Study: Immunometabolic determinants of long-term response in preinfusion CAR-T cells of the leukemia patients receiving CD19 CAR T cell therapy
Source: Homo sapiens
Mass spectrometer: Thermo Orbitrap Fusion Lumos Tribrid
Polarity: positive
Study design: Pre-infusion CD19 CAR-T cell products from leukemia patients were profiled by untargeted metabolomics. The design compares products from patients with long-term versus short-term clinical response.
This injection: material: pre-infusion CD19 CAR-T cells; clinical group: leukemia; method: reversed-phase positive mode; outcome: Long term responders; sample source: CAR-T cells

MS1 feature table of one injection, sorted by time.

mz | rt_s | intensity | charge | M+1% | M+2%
143.9968 | 263 | 2.3e5 | - | - | -
182.9853 | 263 | 2.1e5 | - | - | -
138.0912 | 263 | 1.7e5 | - | - | -
620.5745 | 263 | 1.5e5 | - | - | -
167.0128 | 264 | 2.3e5 | - | - | -
997.9011 | 265 | 5.8e5 | - | - | -
707.7902 | 265 | 5.3e5 | - | - | -
1251.1208 | 265 | 3.0e5 | 2 | 211 | -
833.5867 | 265 | 1.9e5 | - | - | -
331.0023 | 265 | 1.8e5 | - | - | -
1255.3616 | 265 | 1.8e5 | - | - | -
999.9107 | 265 | 1.7e5 | - | - | -
714.0829 | 265 | 1.7e5 | - | - | -
239.1491 | 266 | 1.3e6 | 1 | 14 | -
694.9290 | 266 | 1.0e6 | - | - | -
694.7867 | 266 | 8.0e5 | - | - | -
707.6467 | 266 | 7.4e5 | - | - | -
707.9334 | 266 | 7.1e5 | - | - | -
619.0699 | 266 | 7.1e5 | 2 | 49 | -
998.1012 | 266 | 7.1e5 | - | - | -
1246.6237 | 266 | 6.6e5 | 2 | 148 | -
716.5090 | 266 | 5.9e5 | - | - | -
626.1953 | 266 | 5.9e5 | - | - | -
618.9437 | 266 | 5.8e5 | 2 | 84 | -
178.2816 | 266 | 5.3e5 | - | - | -
707.5035 | 266 | 4.6e5 | - | - | -
701.7857 | 266 | 4.5e5 | - | - | -
619.3179 | 266 | 4.3e5 | - | - | -
716.6519 | 266 | 4.0e5 | - | - | -
1256.8649 | 266 | 3.8e5 | - | - | -
714.6470 | 266 | 3.8e5 | - | - | -
703.6474 | 266 | 3.8e5 | - | - | -
820.4210 | 266 | 3.8e5 | 3 | 115 | -
701.6458 | 266 | 3.7e5 | - | - | -
705.5041 | 266 | 3.6e5 | - | - | -
714.5064 | 266 | 3.5e5 | - | - | -
715.3613 | 266 | 3.5e5 | - | - | -
820.9208 | 266 | 3.4e5 | - | - | -
714.3642 | 266 | 3.4e5 | - | - | -
695.2168 | 266 | 3.3e5 | - | - | -
694.6426 | 266 | 3.1e5 | - | - | -
703.7909 | 266 | 3.1e5 | - | - | -
703.5042 | 266 | 3.0e5 | - | - | -
1004.6962 | 266 | 3.0e5 | - | - | -
699.4998 | 266 | 2.9e5 | - | - | -
705.6483 | 266 | 2.9e5 | - | - | -
701.3617 | 266 | 2.8e5 | - | - | -
818.5810 | 266 | 2.7e5 | - | - | -
256.1756 | 266 | 2.6e5 | - | - | -
625.3202 | 266 | 2.5e5 | - | - | -
705.3604 | 266 | 2.5e5 | - | - | -
110.3892 | 266 | 2.5e5 | - | - | -
1258.3680 | 266 | 2.5e5 | - | - | -
714.7920 | 266 | 2.4e5 | - | - | -
110.4115 | 266 | 2.4e5 | - | - | -
137.9867 | 266 | 2.3e5 | - | - | -
157.0834 | 266 | 2.2e5 | - | - | -
615.8158 | 266 | 2.2e5 | - | - | -
261.1310 | 266 | 2.2e5 | - | - | -
137.9585 | 266 | 2.1e5 | - | - | -
625.1951 | 266 | 2.0e5 | - | - | -
1001.0975 | 266 | 2.0e5 | - | - | -
816.2469 | 266 | 1.8e5 | - | - | -
110.3670 | 266 | 1.7e5 | - | - | -
833.4225 | 266 | 1.6e5 | - | - | -
202.0887 | 266 | 1.6e5 | - | - | -
626.5724 | 266 | 1.4e6 | - | - | -
626.6976 | 266 | 1.3e6 | - | - | -
626.3216 | 266 | 1.2e6 | 2 | 56 | -
716.3676 | 266 | 1.1e6 | - | - | -
1001.7091 | 266 | 1.1e6 | - | - | -
1246.8733 | 266 | 9.7e5 | 2 | 131 | -
178.2856 | 266 | 8.4e5 | - | - | -
695.0726 | 266 | 8.3e5 | - | - | -
619.1929 | 266 | 4.4e5 | - | - | -
1251.3747 | 266 | 4.1e5 | 2 | 161 | -
997.7012 | 266 | 3.8e5 | - | - | -
707.3618 | 266 | 3.6e5 | - | - | -
810.7498 | 266 | 3.6e5 | - | - | -
626.9483 | 266 | 3.2e5 | - | - | -
825.5887 | 266 | 2.9e5 | - | - | -
1001.3039 | 266 | 2.7e5 | - | - | -
1255.1086 | 266 | 2.3e5 | - | - | -
707.2198 | 266 | 2.2e5 | - | - | -
695.5016 | 266 | 2.0e5 | - | - | -
1002.6988 | 266 | 2.0e5 | - | - | -
612.1846 | 266 | 1.6e5 | - | - | -
697.3548 | 266 | 1.5e5 | - | - | -
1001.9105 | 267 | 1.1e6 | - | - | -
834.5913 | 267 | 1.1e6 | 3 | 202 | -
1001.5087 | 267 | 9.9e5 | 1 | 37 | -
1002.1096 | 267 | 8.3e5 | - | - | -
998.5018 | 267 | 5.7e5 | - | - | -
1002.3099 | 267 | 4.5e5 | - | - | -
722.0856 | 267 | 3.5e5 | - | - | -
834.4193 | 267 | 2.5e5 | - | - | -
810.5827 | 267 | 2.5e5 | 2 | 73 | -
703.9301 | 267 | 2.0e5 | - | - | -
627.0733 | 267 | 2.0e5 | - | - | -
699.9299 | 267 | 1.9e5 | - | - | -
827.4257 | 267 | 1.7e5 | - | - | -
715.5077 | 267 | 1.0e6 | - | - | -
721.7996 | 267 | 7.8e5 | - | - | -
721.9426 | 267 | 6.1e5 | - | - | -
721.6555 | 267 | 5.6e5 | - | - | -
721.5118 | 267 | 5.3e5 | - | - | -
841.7638 | 267 | 5.0e5 | - | - | -
721.3664 | 267 | 4.6e5 | - | - | -
631.5754 | 267 | 4.3e5 | - | - | -
631.4499 | 267 | 4.2e5 | - | - | -
1010.1141 | 267 | 3.2e5 | - | - | -
253.1283 | 267 | 3.0e5 | - | - | -
1009.9139 | 267 | 2.4e5 | - | - | -
275.1102 | 267 | 2.2e5 | - | - | -
1257.6214 | 267 | 2.1e5 | 2 | 121 | -
841.2525 | 267 | 1.9e5 | 3 | 165 | -
270.1547 | 267 | 1.6e5 | - | - | -
842.0974 | 268 | 2.9e5 | - | - | -
1009.7113 | 268 | 2.0e5 | - | - | -
831.2594 | 268 | 2.8e5 | - | - | -
1240.3845 | 269 | 4.2e5 | 2 | 100 | -
549.8455 | 269 | 3.3e5 | - | - | -
549.5113 | 270 | 1.5e6 | - | - | -
549.4000 | 270 | 1.4e6 | - | - | -
987.7123 | 270 | 1.2e6 | - | - | -
1234.3873 | 270 | 8.8e5 | - | - | -
549.2886 | 270 | 7.8e5 | 3 | 98 | -
178.2827 | 270 | 5.6e5 | - | - | -
549.7342 | 270 | 4.7e5 | - | - | -
1240.1328 | 270 | 3.9e5 | 2 | 118 | -
351.1034 | 270 | 3.6e5 | - | - | -
704.0776 | 270 | 3.6e5 | - | - | -
699.6526 | 270 | 3.1e5 | - | - | -
703.9393 | 270 | 2.4e5 | - | - | -
441.0874 | 270 | 2.2e5 | - | - | -
533.1354 | 270 | 1.7e5 | - | - | -
992.9095 | 270 | 1.6e5 | - | - | -
495.1887 | 270 | 1.4e6 | - | - | -
327.1329 | 270 | 1.3e6 | - | - | -
712.0859 | 270 | 1.2e6 | - | - | -
248.0312 | 270 | 1.1e6 | - | - | -
711.8001 | 270 | 1.0e6 | - | - | -
135.0746 | 270 | 9.3e5 | - | - | -
623.2015 | 270 | 8.2e5 | - | - | -
623.0760 | 270 | 8.1e5 | - | - | -
117.0641 | 270 | 8.0e5 | - | - | -
996.5172 | 270 | 5.9e5 | - | - | -
996.3167 | 270 | 5.9e5 | - | - | -
359.0828 | 270 | 5.3e5 | - | - | -
711.6558 | 270 | 5.1e5 | - | - | -
623.3271 | 270 | 5.0e5 | - | - | -
153.0853 | 270 | 4.4e5 | - | - | -
342.1070 | 270 | 4.2e5 | - | - | -
367.0907 | 270 | 3.8e5 | - | - | -
172.0587 | 270 | 3.6e5 | - | - | -
238.0763 | 270 | 3.6e5 | - | - | -
996.1158 | 270 | 3.5e5 | 1 | 61 | -
517.1705 | 270 | 3.2e5 | - | - | -
593.9065 | 270 | 3.1e5 | - | - | -
1244.8877 | 270 | 2.8e5 | 2 | 85 | -
357.0709 | 270 | 2.4e5 | - | - | -
213.0645 | 270 | 2.2e5 | - | - | -
992.7080 | 270 | 2.1e5 | - | - | -
1246.3795 | 270 | 2.1e5 | - | - | -
250.0316 | 270 | 2.0e5 | - | - | -
510.1531 | 270 | 2.0e5 | - | - | -
786.1646 | 270 | 1.9e5 | - | - | -
348.1245 | 270 | 1.8e5 | - | - | -
992.5087 | 270 | 1.8e5 | - | - | -
380.0572 | 270 | 1.7e5 | - | - | -
718.2274 | 270 | 1.6e5 | - | - | -
241.0596 | 270 | 1.6e5 | - | - | -
354.0806 | 270 | 1.6e5 | - | - | -
205.0971 | 271 | 1.2e6 | - | - | -
711.9432 | 271 | 1.2e6 | - | - | -
830.4321 | 271 | 8.1e5 | - | - | -
618.5753 | 271 | 8.0e5 | - | - | -
106.0764 | 271 | 7.0e5 | - | - | -
622.9516 | 271 | 6.1e5 | 2 | 74 | -
365.0924 | 271 | 5.3e5 | - | - | -
830.2648 | 271 | 5.1e5 | 3 | 169 | -
140.0681 | 271 | 3.6e5 | - | - | -
996.7163 | 271 | 3.5e5 | - | - | -
216.0812 | 271 | 2.8e5 | - | - | -
328.1182 | 271 | 2.7e5 | - | - | -
252.0024 | 271 | 2.7e5 | - | - | -
137.0461 | 271 | 2.6e5 | - | - | -
830.0964 | 271 | 2.6e5 | - | - | -
215.0602 | 271 | 2.4e5 | - | - | -
1244.6359 | 271 | 2.0e5 | 2 | 166 | -
146.0600 | 271 | 1.9e5 | - | - | -
218.0699 | 271 | 1.7e5 | - | - | -
697.9329 | 271 | 1.7e5 | - | - | -
539.1534 | 271 | 1.6e5 | - | - | -
232.0589 | 271 | 5.9e5 | - | - | -
223.0489 | 271 | 5.7e5 | - | - | -
227.1755 | 271 | 4.8e5 | - | - | -
381.0650 | 271 | 1.9e5 | - | - | -
717.9477 | 271 | 1.8e5 | - | - | -
833.0902 | 271 | 1.7e5 | - | - | -
